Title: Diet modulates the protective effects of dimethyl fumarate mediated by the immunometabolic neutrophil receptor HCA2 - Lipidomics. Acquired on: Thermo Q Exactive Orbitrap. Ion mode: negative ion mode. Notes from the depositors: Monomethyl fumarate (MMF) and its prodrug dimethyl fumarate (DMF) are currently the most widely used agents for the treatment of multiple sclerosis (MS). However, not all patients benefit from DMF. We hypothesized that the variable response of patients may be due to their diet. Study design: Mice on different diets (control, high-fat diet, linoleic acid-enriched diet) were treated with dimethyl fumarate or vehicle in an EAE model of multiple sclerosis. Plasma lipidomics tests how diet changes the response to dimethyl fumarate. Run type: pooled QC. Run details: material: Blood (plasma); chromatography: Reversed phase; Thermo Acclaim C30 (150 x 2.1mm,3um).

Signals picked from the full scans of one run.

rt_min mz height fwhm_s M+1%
1.61 1039.095 1.1e5 15 -
1.64 665.088 2.7e5 17 -
1.64 681.055 1.4e5 24 -
1.64 1032.074 1.3e5 11 -
1.64 419.078 1.1e5 9 -
1.68 313.238 2.1e5 23 -
1.68 309.170 1.5e5 11 -
1.68 696.018 1.2e5 28 -
1.68 1017.112 8.9e4 9 -
1.68 1038.087 8.6e4 9 -
1.70 395.243 4.0e5 10 23
1.70 431.220 2.5e5 10 23
1.70 1010.092 1.1e5 17 -
1.70 702.032 9.5e4 27 -
1.70 1098.020 6.8e4 9 -
1.70 1025.052 6.8e4 10 -
1.70 1093.008 5.1e4 10 -
1.70 329.152 5.1e4 12 -
1.73 293.175 2.3e5 18 -
1.73 257.176 1.2e5 17 -
1.73 491.337 1.2e5 11 -
1.73 346.055 9.0e4 30 -
1.73 740.991 8.4e4 11 -
1.73 683.057 7.4e4 16 -
1.73 682.058 3.9e4 16 -
1.76 418.999 9.3e4 19 -
1.76 267.113 8.9e4 10 -
1.76 761.354 8.8e4 9 -
1.76 281.175 8.7e4 12 -
1.76 391.285 5.4e4 13 -
1.76 425.016 5.1e4 8 -
1.76 1064.012 4.0e4 9 -
1.78 420.218 1.8e5 12 33
1.78 311.222 1.2e5 29 -
1.78 263.165 9.3e4 14 -
1.78 269.087 8.0e4 10 -
1.78 344.016 7.2e4 12 -
1.78 314.241 3.9e4 15 -
1.80 424.246 3.1e5 10 -
1.80 349.238 1.0e5 12 -
